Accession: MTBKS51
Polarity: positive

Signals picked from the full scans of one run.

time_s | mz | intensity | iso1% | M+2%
42 | 146.166 | 2.6e2 | 9 | -
43 | 239.967 | 1.3e2 | - | -
43 | 111.011 | 3.1e2 | - | -
43 | 640.884 | 2.4e2 | 54 | -
43 | 426.899 | 2.3e2 | - | -
43 | 128.021 | 2.0e2 | - | -
43 | 442.877 | 1.9e2 | 39 | -
43 | 656.863 | 1.9e2 | 53 | 44
43 | 224.992 | 1.9e2 | - | -
43 | 556.857 | 1.8e2 | 45 | 52
43 | 638.884 | 1.8e2 | - | -
43 | 654.864 | 1.7e2 | - | -
43 | 114.989 | 1.6e2 | - | -
43 | 151.037 | 1.5e2 | - | -
43 | 398.906 | 1.5e2 | - | -
43 | 382.929 | 1.5e2 | - | -
43 | 540.880 | 1.5e2 | - | -
44 | 110.001 | 7.9e2 | - | -
44 | 223.988 | 5.2e2 | - | -
44 | 198.940 | 5.0e2 | 18 | -
44 | 200.971 | 3.9e2 | - | -
44 | 125.987 | 2.6e2 | 6 | -
44 | 225.990 | 2.0e2 | - | -
44 | 214.918 | 1.9e2 | - | -
44 | 312.920 | 1.8e2 | - | -
44 | 202.972 | 1.5e2 | - | -
44 | 112.008 | 2.9e2 | 8 | -
44 | 639.890 | 1.3e2 | - | -
45 | 114.102 | 4.1e2 | - | -
45 | 131.128 | 3.9e2 | - | -
46 | 322.866 | 4.1e2 | - | -
46 | 320.865 | 9.8e2 | - | -
47 | 794.621 | 3.6e2 | - | -
47 | 290.846 | 3.5e3 | - | -
47 | 542.731 | 1.9e3 | 9 | 54
47 | 458.769 | 1.4e3 | - | -
47 | 292.847 | 1.3e3 | - | -
47 | 460.768 | 7.1e2 | - | -
47 | 716.617 | 5.6e2 | - | -
47 | 632.656 | 5.4e2 | - | -
47 | 718.612 | 4.5e2 | - | -
47 | 710.660 | 4.3e2 | - | -
47 | 800.579 | 4.1e2 | - | -
47 | 878.579 | 3.6e2 | - | -
47 | 548.698 | 3.5e2 | - | -
47 | 802.578 | 3.2e2 | - | -
47 | 374.810 | 2.9e2 | - | -
47 | 550.692 | 2.1e2 | - | -
47 | 720.612 | 1.4e2 | - | -
48 | 122.923 | 1.1e3 | - | -
48 | 208.886 | 7.1e2 | - | -
48 | 124.924 | 2.6e2 | - | -
48 | 291.853 | 1.9e2 | - | -
48 | 462.770 | 1.4e2 | - | -
48 | 206.882 | 1.7e3 | - | -
48 | 784.596 | 2.5e2 | - | -
49 | 112.896 | 6.1e2 | - | -
49 | 181.962 | 5.0e2 | - | -
49 | 114.894 | 3.2e2 | - | -
49 | 418.958 | 2.1e2 | - | -
49 | 222.988 | 1.9e3 | - | -
49 | 251.031 | 1.1e3 | - | -
49 | 208.974 | 7.3e2 | - | -
49 | 175.118 | 5.2e2 | - | -
49 | 224.988 | 3.2e2 | - | -
50 | 323.940 | 6.4e2 | - | -
50 | 139.916 | 4.6e2 | - | -
50 | 213.075 | 4.0e2 | - | -
50 | 543.722 | 3.4e2 | - | -
50 | 296.066 | 2.9e2 | - | -
50 | 325.940 | 1.7e2 | - | -
50 | 222.031 | 1.6e2 | - | -
50 | 258.112 | 1.6e2 | - | -
51 | 147.076 | 4.3e2 | - | -
52 | 148.060 | 4.5e2 | - | -
52 | 219.026 | 4.3e2 | 9 | -
52 | 159.078 | 1.3e2 | - | -
53 | 455.116 | 5.5e2 | - | -
54 | 353.085 | 2.7e2 | - | -
55 | 458.186 | 1.7e3 | 22 | -
55 | 117.072 | 3.4e2 | - | -
56 | 723.200 | 1.1e3 | 27 | 16
56 | 1407.444 | 5.3e2 | 52 | -
56 | 127.040 | 3.8e2 | 11 | -
56 | 1066.321 | 2.8e2 | - | -
56 | 361.137 | 2.3e2 | - | -
56 | 325.111 | 9.9e2 | 16 | -
56 | 244.091 | 9.8e2 | 14 | -
56 | 543.132 | 8.7e2 | 21 | 13
56 | 383.080 | 7.3e2 | 15 | -
56 | 343.123 | 5.5e2 | - | -
56 | 685.243 | 3.7e2 | 28 | -
56 | 783.223 | 3.4e2 | - | -
56 | 145.050 | 3.2e2 | - | -
56 | 505.175 | 3.1e2 | - | -
56 | 586.209 | 2.9e2 | - | -
56 | 130.049 | 2.8e2 | - | -
56 | 360.151 | 2.6e2 | - | -
56 | 163.061 | 2.1e2 | - | -
56 | 928.329 | 1.8e2 | - | -
56 | 289.092 | 1.8e2 | - | -
56 | 261.037 | 1.7e2 | - | -
56 | 441.102 | 1.6e2 | - | -
56 | 885.252 | 1.6e2 | 44 | -
56 | 256.082 | 1.6e2 | - | -
56 | 124.040 | 1.4e2 | - | -
56 | 292.087 | 1.4e2 | - | -
57 | 382.083 | 9.3e2 | - | -
57 | 383.082 | 6.1e2 | 18 | -
57 | 664.120 | 2.9e2 | 29 | -
57 | 279.047 | 1.8e2 | - | -
57 | 476.165 | 1.5e2 | - | -
57 | 739.165 | 2.0e2 | - | -
58 | 808.091 | 1.4e2 | 29 | 38
59 | 348.052 | 2.8e2 | - | -
59 | 465.966 | 1.6e2 | - | -
61 | 460.205 | 1.4e2 | - | -
61 | 118.087 | 1.3e2 | 17 | -
63 | 786.088 | 1.5e2 | - | -
78 | 118.085 | 2.5e2 | 8 | -
78 | 130.085 | 3.8e2 | - | -
78 | 277.031 | 1.3e2 | - | -
80 | 309.094 | 2.5e2 | - | -
88 | 308.082 | 2.0e3 | - | -
88 | 309.096 | 4.9e2 | - | -
88 | 179.048 | 2.9e2 | - | -
88 | 735.089 | 2.1e2 | 34 | 42
88 | 179.050 | 2.9e2 | 12 | -
88 | 1004.230 | 2.4e2 | 43 | 42
89 | 697.137 | 1.7e2 | 37 | -
89 | 292.086 | 1.5e2 | - | -
91 | 482.108 | 2.0e2 | - | -
98 | 118.033 | 2.5e2 | 7 | 9
99 | 310.095 | 4.6e2 | 15 | -
101 | 148.043 | 4.3e2 | - | -
102 | 363.008 | 1.3e2 | 37 | 13
103 | 443.972 | 1.6e2 | 21 | -
110 | 332.131 | 9.6e2 | 20 | -
113 | 307.079 | 5.0e2 | 29 | -
113 | 484.117 | 2.0e2 | - | -
113 | 308.085 | 1.7e2 | - | -
113 | 613.160 | 3.4e2 | 26 | 17
114 | 182.081 | 2.0e2 | 14 | -
114 | 165.056 | 1.3e2 | - | -
118 | 265.088 | 2.0e2 | - | -
119 | 132.102 | 2.9e2 | 10 | -
119 | 210.064 | 1.4e2 | - | -
121 | 121.062 | 5.1e2 | - | -
121 | 138.092 | 1.3e2 | - | -
124 | 132.101 | 3.5e2 | 9 | -
131 | 180.088 | 2.5e2 | - | -
133 | 1094.127 | 2.6e2 | 53 | 56
134 | 294.098 | 2.7e3 | 17 | 8
134 | 667.152 | 2.5e3 | 26 | 19
134 | 747.110 | 6.1e2 | 28 | 24
134 | 1040.207 | 5.5e2 | 47 | 35
134 | 133.053 | 3.2e2 | - | -
134 | 960.250 | 3.1e2 | 44 | -
134 | 1120.166 | 2.1e2 | 43 | 49
134 | 1413.259 | 1.9e2 | 74 | 64
134 | 1493.225 | 1.5e2 | 59 | 59
134 | 132.041 | 1.9e3 | - | -
134 | 374.055 | 9.0e2 | 15 | -
134 | 134.046 | 2.7e2 | - | -
134 | 132.328 | 2.7e2 | - | -
134 | 132.380 | 1.6e2 | - | -
135 | 145.052 | 1.3e2 | - | -
136 | 691.108 | 2.1e2 | - | -
137 | 692.103 | 2.2e2 | 38 | -
137 | 347.010 | 1.7e2 | - | -
137 | 427.976 | 1.5e2 | - | -
137 | 347.014 | 1.8e2 | - | -
138 | 538.126 | 5.3e2 | 25 | 15
144 | 209.046 | 1.5e2 | - | -
145 | 226.069 | 4.8e2 | - | -
146 | 210.072 | 8.3e2 | - | -
146 | 552.175 | 3.3e2 | 28 | -
146 | 164.070 | 3.2e2 | 12 | -
146 | 192.065 | 2.2e2 | - | -
146 | 514.157 | 2.8e2 | - | -
147 | 125.023 | 1.3e2 | - | -
152 | 127.039 | 1.5e2 | - | -
153 | 240.049 | 3.9e2 | - | -
154 | 166.082 | 7.3e2 | - | -
154 | 120.078 | 5.7e2 | - | -
154 | 167.092 | 1.5e2 | - | -
159 | 384.115 | 1.9e2 | 22 | 5
159 | 371.006 | 1.6e2 | - | -
159 | 155.033 | 1.4e2 | - | -
160 | 369.999 | 2.1e2 | - | -
163 | 220.119 | 1.9e2 | - | -
165 | 125.023 | 3.1e2 | 11 | -
170 | 238.093 | 2.3e2 | - | -
170 | 188.111 | 2.0e2 | 10 | -
170 | 400.147 | 2.6e2 | 22 | -
174 | 192.142 | 3.3e2 | 13 | -
175 | 146.062 | 5.8e2 | - | -
175 | 308.116 | 2.5e2 | 15 | -
175 | 441.990 | 1.3e2 | - | -
176 | 361.028 | 2.4e2 | - | -
184 | 298.097 | 1.6e2 | - | -
185 | 446.015 | 1.3e2 | - | -
185 | 180.052 | 1.8e2 | - | -
185 | 342.104 | 1.7e2 | - | -
185 | 395.015 | 1.6e2 | - | -
185 | 475.982 | 1.5e2 | - | -
185 | 324.093 | 1.3e2 | - | -
188 | 392.147 | 4.3e2 | 21 | -
193 | 191.033 | 2.1e2 | - | -
194 | 188.069 | 4.6e2 | - | -
194 | 205.097 | 2.3e2 | - | -
201 | 414.159 | 1.2e3 | 23 | 14
201 | 252.107 | 9.4e2 | - | -
201 | 862.222 | 4.9e2 | - | -
201 | 253.114 | 1.7e2 | - | -
201 | 864.228 | 1.7e2 | - | -
201 | 494.117 | 1.4e2 | 17 | -
201 | 548.037 | 1.3e2 | - | -
201 | 254.108 | 1.3e2 | - | -
202 | 207.055 | 1.3e3 | - | -
202 | 369.109 | 1.1e3 | 23 | 9
202 | 130.064 | 4.4e2 | 17 | -
202 | 202.125 | 3.3e2 | - | -
202 | 498.169 | 2.9e2 | 31 | -
202 | 208.064 | 2.4e2 | - | -
202 | 817.180 | 2.7e2 | 58 | -
202 | 502.987 | 2.7e2 | 24 | -
202 | 422.022 | 2.1e2 | 38 | -
206 | 207.064 | 3.1e2 | - | -
210 | 249.085 | 2.4e2 | - | -
214 | 279.133 | 1.6e2 | - | -
222 | 369.117 | 1.7e2 | 21 | -
224 | 741.226 | 2.1e3 | 36 | 11
224 | 595.165 | 5.9e2 | 32 | 8
224 | 773.218 | 4.1e2 | 40 | -
225 | 194.067 | 1.7e2 | - | -
225 | 440.148 | 1.4e2 | - | -
225 | 364.124 | 1.7e2 | - | -
230 | 664.111 | 4.2e2 | - | -
230 | 635.155 | 3.7e2 | 31 | -
230 | 790.275 | 3.1e2 | 42 | -
230 | 827.173 | 2.8e2 | 38 | -
230 | 441.046 | 2.8e2 | - | -
230 | 795.235 | 2.2e2 | 39 | -
230 | 826.164 | 2.0e2 | - | -
230 | 411.087 | 2.0e2 | - | -
230 | 673.126 | 1.5e2 | 34 | -
230 | 208.071 | 4.1e2 | - | -
230 | 665.117 | 3.4e2 | 26 | 25
230 | 404.157 | 3.3e2 | 24 | -
230 | 607.143 | 3.0e2 | 57 | -
230 | 387.127 | 2.8e2 | - | -
230 | 386.120 | 2.8e2 | - | -
230 | 226.079 | 2.4e2 | - | -
230 | 425.084 | 1.8e2 | - | -
231 | 208.073 | 3.6e2 | - | -
231 | 440.040 | 3.3e2 | - | -
231 | 224.069 | 2.0e2 | - | -
231 | 409.112 | 1.4e2 | - | -
233 | 399.120 | 8.7e2 | - | -
233 | 237.068 | 6.6e2 | 15 | -
233 | 160.075 | 4.4e2 | 14 | -
233 | 877.198 | 1.3e2 | - | -
233 | 532.995 | 1.6e2 | - | -
235 | 193.126 | 2.3e2 | 14 | -
239 | 207.060 | 8.9e2 | - | -
239 | 225.075 | 6.0e2 | 16 | -
239 | 440.040 | 2.9e2 | - | -
239 | 441.047 | 2.3e2 | - | -
239 | 411.086 | 1.7e2 | - | -
239 | 611.163 | 1.4e2 | 43 | 13
239 | 224.069 | 1.4e2 | - | -
239 | 418.171 | 1.3e2 | - | -
239 | 757.223 | 3.1e3 | 37 | 11
239 | 404.152 | 5.9e2 | 26 | -
239 | 208.070 | 1.5e2 | - | -
241 | 207.137 | 3.9e2 | 22 | -
244 | 492.146 | 1.4e2 | 31 | -
250 | 1343.361 | 8.8e2 | 70 | 29
255 | 595.165 | 1.5e3 | 31 | 10
255 | 433.113 | 2.8e2 | - | -
260 | 625.176 | 1.7e2 | - | -
261 | 235.165 | 1.4e3 | - | -
261 | 236.181 | 6.0e2 | - | -
261 | 235.554 | 1.9e2 | - | -
264 | 443.295 | 1.5e2 | - | -
268 | 399.120 | 5.7e2 | 21 | -
268 | 237.068 | 5.3e2 | 16 | 11
268 | 130.065 | 1.8e2 | 14 | -
268 | 160.075 | 4.3e2 | 19 | -
268 | 799.341 | 2.3e2 | 45 | 17
273 | 207.139 | 1.7e2 | - | -
276 | 579.168 | 2.4e3 | 31 | 8
276 | 433.110 | 1.3e3 | 30 | -
288 | 436.180 | 1.6e2 | - | -
288 | 441.137 | 2.0e2 | 31 | -
290 | 113.964 | 1.5e2 | 14 | -
292 | 436.030 | 1.4e2 | - | -
293 | 703.147 | 2.5e2 | 38 | -
293 | 392.043 | 1.6e2 | - | -
293 | 207.049 | 1.7e3 | - | -
293 | 1075.170 | 1.1e3 | 51 | 32
293 | 340.076 | 9.0e2 | - | -
293 | 1415.252 | 7.1e2 | 67 | 37
293 | 208.072 | 6.9e2 | 17 | -
293 | 698.192 | 6.6e2 | 32 | -
293 | 341.084 | 5.7e2 | 21 | -
293 | 323.076 | 5.4e2 | - | -
293 | 207.413 | 4.8e2 | - | -
293 | 207.480 | 4.0e2 | - | -
293 | 1074.165 | 3.6e2 | - | -
293 | 175.037 | 3.3e2 | - | -
293 | 681.164 | 2.8e2 | 36 | -
293 | 1385.292 | 2.0e2 | 63 | 33
293 | 1414.258 | 1.4e2 | - | -
293 | 700.161 | 1.4e2 | - | -
294 | 647.124 | 2.2e3 | 32 | 10
294 | 1045.208 | 5.4e2 | 45 | 18
294 | 679.150 | 2.9e2 | 61 | -
294 | 633.108 | 2.4e2 | 32 | -
294 | 987.208 | 2.1e2 | 46 | 20
294 | 527.102 | 2.0e2 | - | -
294 | 383.108 | 1.7e2 | - | -
294 | 545.126 | 1.3e2 | 33 | -
294 | 436.176 | 7.8e2 | - | -
294 | 813.158 | 5.8e2 | 47 | 34
294 | 517.132 | 2.4e2 | 32 | 13
294 | 513.097 | 1.6e2 | - | -
294 | 257.102 | 1.4e2 | - | -
294 | 719.114 | 1.3e2 | - | -
295 | 813.152 | 6.0e2 | 45 | 33
295 | 436.179 | 8.0e2 | 23 | 6
295 | 457.107 | 1.5e2 | 20 | -
296 | 441.135 | 3.3e2 | - | -
296 | 450.196 | 1.7e2 | 27 | -
299 | 207.053 | 1.6e3 | - | -
299 | 735.086 | 1.1e3 | 34 | 25
299 | 358.110 | 9.3e2 | 20 | -
299 | 705.126 | 4.3e2 | 33 | 12
299 | 207.416 | 2.0e2 | - | -
299 | 207.480 | 1.4e2 | - | -
299 | 734.080 | 5.1e2 | - | -
299 | 395.005 | 3.2e2 | 24 | 30
299 | 325.055 | 2.9e2 | - | -
299 | 379.040 | 1.9e2 | 22 | -
299 | 719.098 | 1.9e2 | - | -
299 | 363.069 | 1.9e2 | 15 | -
299 | 339.070 | 1.8e2 | - | -
299 | 703.143 | 1.7e2 | - | -
299 | 365.045 | 1.4e2 | 23 | -
300 | 435.023 | 3.8e2 | - | -
300 | 436.027 | 2.3e2 | - | -
312 | 222.098 | 2.4e2 | - | -
312 | 384.151 | 1.3e2 | - | -
313 | 437.062 | 1.4e2 | 28 | 18
325 | 575.173 | 1.3e3 | 35 | 10
325 | 1202.397 | 2.2e2 | 55 | 24
326 | 592.176 | 1.6e2 | - | -
331 | 610.212 | 1.5e2 | - | -
341 | 575.174 | 2.5e2 | - | -
344 | 369.115 | 4.2e2 | 23 | 5
354 | 236.113 | 3.8e2 | 16 | -
354 | 398.166 | 2.0e2 | - | -
355 | 451.076 | 1.5e2 | 37 | 20
381 | 543.204 | 1.5e2 | 37 | -
456 | 158.962 | 2.7e2 | - | -
535 | 121.065 | 1.5e2 | - | -
535 | 404.206 | 3.2e2 | 30 | -
535 | 418.221 | 3.1e2 | 27 | -
535 | 790.384 | 1.9e2 | 47 | -
536 | 387.176 | 1.6e3 | 32 | -
536 | 267.122 | 1.3e2 | 18 | -
536 | 105.070 | 2.0e2 | 13 | -
735 | 484.384 | 1.5e2 | - | -
768 | 149.023 | 1.5e2 | 13 | -
844 | 614.485 | 1.4e2 | - | -
844 | 658.511 | 1.3e2 | - | -
845 | 570.458 | 1.3e2 | 43 | -
849 | 526.431 | 1.3e2 | - | -
891 | 282.280 | 3.0e2 | - | -
894 | 270.279 | 1.4e2 | 22 | -
898 | 282.277 | 3.6e2 | - | -
903 | 468.439 | 1.4e2 | 33 | -
908 | 621.270 | 9.7e2 | 40 | 10
908 | 620.264 | 3.5e2 | - | -
909 | 182.967 | 1.3e2 | - | -
910 | 494.468 | 1.4e2 | - | -
913 | 184.986 | 2.7e2 | - | -
913 | 182.964 | 1.3e2 | - | -
913 | 496.482 | 1.3e2 | - | -
913 | 484.383 | 1.3e2 | - | -
914 | 480.453 | 1.4e2 | - | -
916 | 111.016 | 9.1e2 | - | -
916 | 112.016 | 5.6e2 | - | -
916 | 139.989 | 3.4e2 | - | -
916 | 100.509 | 3.1e2 | - | -
916 | 111.522 | 1.9e2 | - | -
916 | 143.962 | 1.7e2 | - | -
916 | 496.472 | 1.6e2 | - | -
917 | 141.984 | 1.9e2 | - | -
